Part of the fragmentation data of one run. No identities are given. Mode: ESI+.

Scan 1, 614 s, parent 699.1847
ProductMz	rel. int.
697.131	999
696.796	863
697.463	793
117.095	662
447.293	526
175.136	510
505.334	408
389.252	407
563.378	406
679.460	388
621.418	383
233.177	307
432.272	301
157.127	280
133.090	271
490.313	269
667.424	267
461.292	266
435.257	263
519.333	263
409.269	240
438.290	222
377.216	216
99.085	212
403.253	211
609.384	210
115.079	202
551.340	200

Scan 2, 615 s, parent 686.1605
ProductMz	rel. int.
117.095	999
175.136	752
505.334	703
447.295	679
563.375	565
621.417	556
682.790	519
389.252	515
681.444	504
679.458	497
157.126	496
233.178	457
497.323	427
115.080	423
683.126	419
99.085	399
683.453	385
468.303	374
87.048	356
419.263	353
410.259	350
133.090	343
409.269	338
665.444	335
391.231	330
449.273	322
439.280	319
682.451	312

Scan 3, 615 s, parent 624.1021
ProductMz	rel. int.
447.293	999
505.335	870
563.378	869
621.419	774
433.278	712
389.251	682
491.318	624
117.095	608
607.404	555
402.263	511
460.304	505
375.237	499
175.138	499
549.362	484
431.281	445
489.323	406
409.268	392
438.289	363
467.310	338
373.239	323
380.247	321
371.241	301
313.202	295
518.347	288
431.783	286
186.127	269
622.025	269
331.211	268

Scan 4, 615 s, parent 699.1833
ProductMz	rel. int.
697.130	999
696.797	888
697.465	689
447.294	467
117.095	450
505.335	405
563.376	354
175.137	351
621.419	333
389.253	327
679.460	322
667.425	275
490.315	266
432.271	249
233.177	245
461.294	231
403.252	218
157.126	218
409.268	217
519.335	211
133.090	208
548.354	202
609.384	201
377.216	198
151.089	197
99.085	196
438.289	194
435.255	191

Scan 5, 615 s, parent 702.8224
ProductMz	rel. int.
447.294	999
117.095	937
389.255	790
563.377	769
505.336	707
621.419	660
679.461	651
461.293	582
175.137	574
519.335	567
409.268	566
490.313	520
403.252	502
667.425	499
432.272	468
157.125	424
186.127	424
377.215	422
438.289	418
548.352	407
467.308	386
699.722	376
233.178	372
380.247	369
435.257	363
99.085	357
490.815	357
609.382	346

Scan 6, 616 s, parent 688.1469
ProductMz	rel. int.
117.095	999
447.293	954
505.334	903
563.378	880
389.253	869
175.136	761
621.418	721
679.461	678
681.442	657
410.261	640
439.280	634
497.322	610
409.268	590
438.290	567
468.303	542
391.234	529
623.397	513
380.249	494
233.178	482
526.342	464
381.238	454
467.306	448
449.274	433
555.363	429
157.127	399
507.315	398
417.267	389
99.085	369

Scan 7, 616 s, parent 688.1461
ProductMz	rel. int.
447.294	999
389.254	870
505.338	829
117.095	792
175.137	718
679.461	717
563.378	696
621.420	680
468.303	668
681.442	667
439.282	647
410.262	608
497.323	586
409.269	523
623.400	497
526.342	492
438.291	446
99.085	429
380.248	423
313.202	413
391.233	409
381.239	406
467.311	399
449.274	387
177.116	384
507.319	382
565.357	378
352.219	375

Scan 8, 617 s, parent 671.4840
ProductMz	rel. int.
505.335	999
175.136	960
117.096	946
668.453	916
447.293	879
621.420	806
389.253	728
563.377	680
157.127	644
668.114	627
463.289	556
233.179	547
405.248	537
579.373	514
409.271	506
637.411	476
668.790	468
99.085	445
115.080	440
446.286	434
593.390	424
521.332	423
651.429	416
433.280	411
475.309	409
417.268	389
371.241	386
549.361	366

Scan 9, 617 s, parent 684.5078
ProductMz	rel. int.
682.453	999
682.122	805
682.791	651
447.296	587
505.336	568
117.095	558
621.421	529
679.461	516
175.136	486
563.378	470
389.253	460
439.280	397
681.441	382
410.260	329
468.301	324
233.179	313
449.274	313
497.321	310
623.398	293
409.268	260
380.249	256
391.233	255
99.086	253
507.319	248
157.126	245
526.346	241
438.292	226
381.240	214

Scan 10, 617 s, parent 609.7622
ProductMz	rel. int.
447.294	999
563.380	754
505.335	691
389.253	657
467.314	511
409.269	472
438.292	444
117.096	395
380.249	387
175.137	364
313.202	329
496.330	313
448.297	281
409.770	273
438.794	251
371.243	241
186.128	238
331.211	221
390.253	217
351.228	214
506.342	214
233.177	212
564.384	199
525.355	196
99.086	192
467.812	178
554.375	177
157.126	175

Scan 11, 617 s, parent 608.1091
ProductMz	rel. int.
447.295	999
563.378	854
505.336	771
389.253	740
409.270	478
438.291	423
467.310	400
117.095	380
313.201	375
380.251	358
371.244	356
496.332	336
448.297	278
331.210	275
564.386	262
175.136	251
438.794	239
467.812	221
506.343	211
351.229	205
496.833	202
390.258	190
525.357	185
115.080	176
525.856	176
233.177	173
503.320	166
157.125	164

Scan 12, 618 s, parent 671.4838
ProductMz	rel. int.
117.095	999
447.296	996
505.337	832
563.379	814
621.420	757
389.253	756
175.137	730
463.290	539
446.289	498
405.248	486
637.414	458
521.331	452
233.178	442
388.244	433
99.085	428
409.270	411
87.049	400
417.264	398
579.375	390
504.329	366
438.290	358
157.127	353
475.308	340
115.080	335
347.207	314
665.444	304
313.202	301
133.091	300

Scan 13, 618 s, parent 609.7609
ProductMz	rel. int.
447.295	999
389.252	892
505.337	876
563.377	802
409.270	551
438.290	539
117.096	493
467.310	455
380.251	427
496.333	372
313.201	324
331.213	305
371.243	302
351.229	279
175.137	266
233.179	254
506.339	253
448.296	252
438.793	243
409.774	229
525.356	211
564.381	209
186.129	208
467.814	188
429.283	186
496.835	186
390.256	159
561.363	157

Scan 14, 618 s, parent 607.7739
ProductMz	rel. int.
447.295	999
505.337	805
389.253	725
563.378	688
438.290	462
409.270	425
117.095	392
467.312	379
380.249	338
175.136	311
331.212	293
371.243	290
313.201	250
496.332	238
467.813	236
409.771	229
448.297	226
564.380	215
157.127	206
438.792	203
351.228	197
506.341	189
525.354	174
496.835	165
233.178	165
380.751	154
99.086	153
429.286	153

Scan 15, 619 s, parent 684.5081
ProductMz	rel. int.
682.456	999
682.121	797
682.792	628
117.095	539
447.295	510
505.337	469
389.254	416
679.464	404
563.378	396
175.137	388
681.444	370
621.420	368
468.301	340
410.261	314
439.281	309
391.233	293
623.403	260
409.268	258
438.291	255
497.321	251
526.343	247
565.356	247
233.179	241
449.274	239
157.126	235
380.248	198
507.315	196
177.117	190

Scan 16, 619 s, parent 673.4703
ProductMz	rel. int.
447.295	999
505.337	805
389.255	798
563.380	739
446.288	696
621.420	690
117.096	635
409.271	589
417.266	575
504.330	532
388.246	523
475.310	500
637.415	491
175.137	485
405.249	485
380.248	437
463.289	434
438.291	425
562.369	402
579.374	356
533.352	355
233.178	337
359.225	323
622.424	323
157.126	314
351.227	307
521.331	302
347.207	300

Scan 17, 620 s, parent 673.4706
ProductMz	rel. int.
447.295	999
389.254	867
505.337	804
621.420	771
563.377	728
446.288	714
475.309	675
117.095	651
417.267	606
504.330	599
405.249	539
438.291	521
637.416	493
175.137	478
388.247	466
463.289	453
409.270	446
380.249	395
533.352	393
467.313	390
579.373	373
521.332	367
446.791	358
133.091	355
347.207	311
562.372	310
313.202	309
359.225	307

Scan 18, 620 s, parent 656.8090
ProductMz	rel. int.
447.294	999
505.336	888
563.380	887
389.254	841
117.096	835
621.422	770
419.264	687
651.428	677
175.137	676
477.306	620
593.388	604
157.126	508
99.085	468
535.347	467
424.275	438
409.270	436
453.296	430
233.178	420
653.777	413
361.224	405
482.316	404
115.080	390
653.439	390
438.293	367
511.339	361
380.247	351
313.201	338
395.255	326

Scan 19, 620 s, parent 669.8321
ProductMz	rel. int.
447.295	999
505.336	819
389.253	808
117.096	752
621.420	692
563.378	653
175.137	642
446.288	623
637.415	597
463.290	510
405.248	509
417.267	492
504.330	474
409.270	441
579.372	429
668.115	425
475.310	422
667.446	416
157.126	415
667.780	411
438.291	393
115.080	386
388.247	380
380.249	366
467.312	350
521.332	336
233.178	327
347.207	326

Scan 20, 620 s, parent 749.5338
ProductMz	rel. int.
117.096	999
175.136	836
746.166	633
157.127	559
621.414	555
746.498	526
505.330	500
563.372	493
447.294	491
737.499	457
233.179	451
389.248	428
133.090	415
745.830	410
115.080	392
679.456	386
99.085	375
87.049	339
697.439	314
177.117	295
433.277	283
476.299	264
723.492	261
477.306	260
534.341	256
409.271	251
186.128	250
465.271	234

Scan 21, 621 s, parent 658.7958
ProductMz	rel. int.
447.296	999
505.338	848
621.421	840
651.431	744
453.295	741
117.096	733
389.253	709
563.379	688
424.275	657
419.264	646
175.137	612
482.316	562
477.306	524
409.270	523
593.389	509
511.336	487
438.291	456
535.347	435
467.310	425
380.250	414
361.222	412
395.255	407
366.235	392
186.129	363
496.334	331
313.201	331
652.433	323
331.212	308

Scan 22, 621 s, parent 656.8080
ProductMz	rel. int.
447.296	999
505.337	906
117.095	874
389.254	810
621.421	768
419.264	707
563.378	701
651.432	693
175.137	667
477.305	615
593.389	557
535.348	518
482.318	484
361.222	466
424.274	465
157.127	430
395.254	420
453.298	419
313.202	356
331.212	355
409.270	350
99.085	340
233.179	340
115.080	321
371.245	319
467.312	309
653.444	307
380.249	286

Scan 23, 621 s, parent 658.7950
ProductMz	rel. int.
447.295	999
505.335	799
389.254	783
621.420	695
117.096	690
563.377	675
424.274	647
419.266	638
453.296	630
651.430	562
409.269	502
395.254	491
438.291	491
482.317	489
593.390	460
535.347	457
175.136	444
361.223	425
511.337	415
477.305	403
467.313	380
366.236	376
380.250	375
540.357	375
313.201	339
233.178	324
496.330	316
99.085	307

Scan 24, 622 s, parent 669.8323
ProductMz	rel. int.
447.293	999
505.336	952
667.781	867
117.096	840
667.444	832
389.253	791
563.376	730
621.420	702
668.115	677
175.137	639
446.288	570
417.267	529
637.414	507
438.290	494
409.269	470
475.310	466
405.248	458
463.290	452
504.330	432
579.374	429
388.247	405
521.332	402
380.248	385
233.179	369
467.311	361
157.126	359
186.128	342
133.090	331

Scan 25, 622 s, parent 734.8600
ProductMz	rel. int.
117.096	999
175.137	842
731.490	748
731.825	661
731.154	594
447.295	470
233.178	468
505.338	445
711.450	414
563.378	408
621.419	400
157.125	399
133.090	366
389.252	352
732.494	343
99.085	342
115.080	336
679.461	321
491.321	307
425.264	305
732.161	298
549.364	284
409.269	263
653.407	260
541.348	254
363.200	250
87.050	247
177.117	240

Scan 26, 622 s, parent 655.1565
ProductMz	rel. int.
447.296	999
505.336	852
117.096	732
621.419	717
652.443	698
563.377	691
419.264	667
652.194	654
389.254	640
424.275	640
651.431	640
175.137	579
453.295	522
593.389	519
395.255	485
535.346	466
477.305	458
482.318	452
438.292	426
409.271	409
361.222	388
313.202	370
233.177	344
157.126	341
651.942	338
467.313	333
652.697	315
380.249	300

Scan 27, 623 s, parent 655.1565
ProductMz	rel. int.
447.294	999
389.254	813
117.095	793
419.263	762
651.430	743
563.376	742
505.337	738
621.421	622
477.305	622
652.193	596
424.275	581
652.439	543
453.295	536
361.221	534
535.346	519
593.388	494
175.136	492
482.316	491
438.290	461
395.254	425
511.336	392
467.311	376
651.943	372
380.250	370
157.126	359
331.211	353
409.269	350
99.085	341

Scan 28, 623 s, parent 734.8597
ProductMz	rel. int.
175.137	999
117.095	942
731.490	747
447.294	594
505.335	525
731.828	507
563.378	503
731.156	499
233.179	498
621.423	490
157.125	484
679.461	481
389.252	478
99.084	472
115.080	469
133.089	384
483.309	366
653.409	344
425.265	317
711.452	297
177.117	293
732.496	290
438.291	288
723.484	280
433.281	277
595.363	275
454.285	274
421.244	256

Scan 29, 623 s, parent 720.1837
ProductMz	rel. int.
117.095	999
717.146	739
716.814	724
175.137	706
157.126	488
99.085	464
621.421	426
447.296	417
233.178	406
389.254	399
716.480	386
717.485	374
505.336	367
115.080	358
133.090	342
679.465	323
709.473	322
419.266	302
491.319	293
490.316	285
607.404	281
563.378	277
475.305	276
651.428	260
87.049	260
637.416	259
593.389	252
579.375	250

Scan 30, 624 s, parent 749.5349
ProductMz	rel. int.
117.096	999
505.332	792
563.373	753
447.288	743
746.163	724
175.137	716
621.415	700
679.460	619
389.247	558
745.829	554
737.503	537
746.495	483
115.080	477
157.127	457
233.177	431
476.297	424
534.339	415
99.086	393
133.090	384
581.354	369
349.187	351
697.433	336
438.291	300
592.386	290
418.258	288
157.108	286
407.228	283
409.269	277

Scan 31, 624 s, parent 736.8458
ProductMz	rel. int.
117.095	999
563.377	895
447.293	877
505.337	865
389.252	845
621.418	799
679.461	764
175.136	705
512.326	699
454.285	699
157.126	644
409.270	635
425.266	581
396.243	544
483.307	542
541.348	537
99.085	502
711.450	498
133.090	482
438.289	442
570.370	428
363.201	425
467.312	417
186.128	410
680.463	405
653.407	400
537.326	395
177.118	394

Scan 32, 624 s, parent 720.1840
ProductMz	rel. int.
117.095	999
175.137	707
716.816	587
505.336	565
717.152	553
447.294	546
157.126	524
679.462	474
233.178	451
716.479	434
99.085	416
621.418	400
563.380	398
389.253	356
115.080	350
519.337	338
133.091	336
435.259	317
609.386	308
87.049	299
490.317	298
667.431	296
717.485	294
607.406	288
409.268	283
461.293	271
377.219	270
432.273	269

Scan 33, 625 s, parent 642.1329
ProductMz	rel. int.
505.336	999
447.295	934
621.420	862
389.253	791
563.377	759
433.279	753
117.096	700
491.321	666
607.405	610
375.238	607
175.137	583
438.292	548
431.280	536
460.303	510
638.672	509
467.311	502
549.363	494
489.324	461
409.270	430
638.920	430
373.241	417
639.098	411
639.430	409
380.249	404
157.126	400
233.177	392
639.170	375
371.245	326

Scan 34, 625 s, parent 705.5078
ProductMz	rel. int.
702.473	999
117.095	989
702.807	693
702.139	656
175.137	619
447.294	477
157.126	417
419.264	406
563.379	405
505.333	393
99.085	380
477.307	357
389.254	350
115.080	344
703.146	341
233.178	339
621.420	331
535.345	309
679.461	308
651.430	296
491.317	287
395.255	286
453.294	284
482.315	280
89.065	267
424.276	263
87.049	254
497.324	251

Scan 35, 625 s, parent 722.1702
ProductMz	rel. int.
117.095	999
447.294	961
505.335	817
563.377	803
389.253	769
432.274	752
519.336	739
621.421	729
679.462	729
175.137	726
467.311	696
461.296	684
490.315	657
409.269	640
403.252	625
548.355	605
157.127	593
438.291	590
99.085	576
491.320	533
377.217	509
468.302	487
667.424	480
133.091	467
374.230	448
380.246	446
233.179	440
433.281	437

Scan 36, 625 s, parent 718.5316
ProductMz	rel. int.
716.479	999
716.144	888
117.096	761
716.812	750
447.296	588
175.137	529
621.418	487
563.378	465
505.337	456
679.463	407
389.253	389
157.127	372
490.316	349
432.273	333
519.336	328
461.292	310
548.356	297
99.085	280
233.178	270
438.290	255
667.425	255
467.309	251
115.080	250
403.252	247
380.249	243
133.090	242
435.258	241
409.271	239

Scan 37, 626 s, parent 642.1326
ProductMz	rel. int.
447.296	999
505.336	792
389.253	769
621.420	722
563.379	695
433.279	680
117.095	672
607.405	636
549.362	600
491.322	589
375.237	550
431.281	528
438.292	480
409.270	443
402.262	440
489.323	440
175.137	436
460.304	423
467.311	403
380.247	376
371.242	319
331.212	293
518.347	287
373.239	285
313.201	282
233.178	279
157.126	261
186.128	256

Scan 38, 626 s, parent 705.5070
ProductMz	rel. int.
117.096	999
175.137	815
447.294	646
702.474	584
621.419	523
702.139	522
505.336	517
157.127	501
563.377	489
679.460	443
389.254	440
681.444	417
99.085	383
233.178	378
87.049	375
468.301	363
439.283	330
410.261	326
115.080	324
391.231	321
477.307	317
433.280	300
419.264	293
449.275	288
157.108	278
438.287	274
702.805	268
701.804	265

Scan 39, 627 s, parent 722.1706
ProductMz	rel. int.
447.294	999
117.095	994
505.336	850
679.461	845
563.377	839
621.418	791
389.253	733
490.316	729
175.137	727
461.293	714
432.272	670
403.253	648
409.269	625
519.333	612
380.248	611
438.291	611
548.354	606
151.089	542
99.085	523
374.231	496
467.310	491
435.259	466
609.382	462
313.202	448
157.126	445
667.426	444
577.377	441
233.178	429

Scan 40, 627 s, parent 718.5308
ProductMz	rel. int.
716.478	999
716.145	790
716.814	719
117.095	547
679.462	466
447.294	465
175.136	413
621.421	410
505.335	410
389.253	382
563.378	377
233.178	321
490.314	302
403.251	302
157.126	281
461.293	280
432.274	277
519.336	269
409.269	264
438.289	255
667.426	255
609.382	223
467.312	222
548.357	222
435.260	220
380.247	212
99.085	212
151.090	203

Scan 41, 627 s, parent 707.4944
ProductMz	rel. int.
447.294	999
505.335	924
389.254	877
497.322	850
439.282	830
117.095	826
438.290	739
563.378	732
468.301	716
621.418	707
679.459	700
175.137	681
380.246	624
681.439	612
157.126	602
410.259	577
467.312	573
526.345	562
391.232	554
99.086	518
233.179	509
409.269	489
449.272	478
446.285	456
115.080	452
496.331	450
504.329	444
381.240	441

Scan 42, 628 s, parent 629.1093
ProductMz	rel. int.
447.296	999
621.419	967
505.336	843
563.378	837
389.253	819
117.095	605
467.312	567
409.270	559
438.290	527
380.249	513
175.136	484
371.241	379
313.200	348
496.332	344
331.213	338
627.416	312
506.340	290
467.813	277
622.422	273
438.792	272
409.771	268
351.228	255
186.127	248
525.352	242
448.297	239
496.834	236
429.286	233
564.382	224

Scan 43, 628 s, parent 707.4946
ProductMz	rel. int.
439.281	999
447.296	967
117.095	947
468.301	905
505.337	895
563.379	885
389.253	861
679.459	860
621.419	811
410.260	761
497.323	752
526.345	724
438.290	691
175.137	688
681.442	667
409.269	615
467.311	594
99.085	572
381.239	563
468.804	554
623.400	546
391.232	540
449.275	540
555.364	539
496.332	528
157.125	486
380.247	473
157.108	472

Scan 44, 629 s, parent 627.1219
ProductMz	rel. int.
447.294	999
505.337	874
621.421	864
563.378	790
389.252	785
117.096	690
438.289	561
409.270	556
467.313	490
175.137	451
380.250	428
313.202	413
331.213	362
622.422	327
438.792	324
496.332	322
624.423	299
467.816	294
371.245	291
448.298	287
186.127	285
624.091	280
351.228	269
506.338	255
233.179	252
525.355	251
409.771	250
496.835	236

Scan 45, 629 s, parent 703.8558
ProductMz	rel. int.
701.803	999
117.096	870
701.469	818
447.295	779
702.138	775
505.335	651
175.137	637
679.462	566
389.253	552
563.378	524
621.423	503
497.321	448
468.302	413
409.268	404
438.291	402
681.439	402
157.126	392
391.232	386
410.260	371
439.283	366
565.361	366
526.342	364
233.178	363
507.318	343
467.310	331
623.400	330
449.274	323
555.363	311

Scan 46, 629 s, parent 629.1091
ProductMz	rel. int.
447.294	999
389.253	854
621.420	838
505.336	735
563.379	709
438.290	569
409.269	510
117.096	500
467.311	469
380.249	422
496.332	369
175.136	340
313.201	306
525.354	284
351.228	278
438.793	273
467.812	267
371.244	266
622.424	260
380.751	242
564.380	240
506.338	238
409.771	237
186.128	235
331.212	223
233.179	212
554.370	203
496.834	202

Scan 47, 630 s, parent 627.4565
ProductMz	rel. int.
447.295	999
505.336	919
621.419	866
389.253	784
563.379	672
438.292	558
380.249	454
117.095	431
409.270	427
467.313	381
175.137	355
496.334	337
622.424	293
313.201	282
409.771	281
371.244	281
331.212	269
448.299	262
438.793	258
564.384	251
380.750	251
506.339	235
467.811	218
496.835	215
351.228	215
525.356	210
186.127	189
157.126	184

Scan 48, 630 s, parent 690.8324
ProductMz	rel. int.
117.095	999
447.295	976
505.338	856
563.378	849
679.462	847
688.718	795
621.419	782
175.137	782
389.254	756
157.127	676
446.287	617
463.291	578
405.247	575
417.267	557
475.309	555
688.467	554
99.085	536
637.415	527
504.329	522
521.333	519
579.373	486
467.312	486
233.179	480
688.968	467
438.290	453
388.247	452
687.803	436
433.278	420

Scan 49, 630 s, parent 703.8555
ProductMz	rel. int.
701.802	999
701.469	889
117.095	695
447.295	635
702.137	632
679.465	629
621.420	544
505.335	543
389.254	484
175.136	475
468.301	469
681.443	449
563.379	448
497.323	436
410.262	393
439.282	392
391.234	364
409.269	362
157.127	362
623.402	359
380.250	358
438.289	331
526.345	329
565.360	322
99.085	314
233.178	312
507.316	293
449.274	293

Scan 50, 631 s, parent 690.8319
ProductMz	rel. int.
447.294	999
117.095	983
505.335	839
621.418	767
563.377	705
679.460	685
175.136	680
389.253	638
688.715	535
463.290	520
446.285	517
99.085	490
475.307	476
637.415	472
233.178	471
157.126	461
504.329	454
405.248	451
438.290	417
388.245	412
417.265	375
579.372	370
688.463	364
688.964	364
521.331	356
115.079	348
409.268	317
680.463	308

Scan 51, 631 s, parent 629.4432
ProductMz	rel. int.
447.294	999
621.419	942
505.335	902
389.252	873
563.376	757
409.269	668
438.289	628
467.311	609
117.095	498
380.249	481
496.331	436
313.200	378
525.352	369
175.137	358
438.792	325
622.422	320
371.242	299
448.297	296
351.227	280
467.812	275
331.210	264
506.337	258
564.381	252
409.771	239
157.108	224
186.127	214
429.283	207
233.178	205

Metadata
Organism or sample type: Mus musculus
MS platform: impact
Material: feces
Infection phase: post
Method: LC-MS C18 positive ESI, maXis Impact
Time: day 3 post-infection
Treatment: Trypanosoma cruzi infection (CL+Luc)
Latitude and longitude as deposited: 32.84 N, 117.26 W
Health: Chagas disease (infected)
Extract: 50% methanol
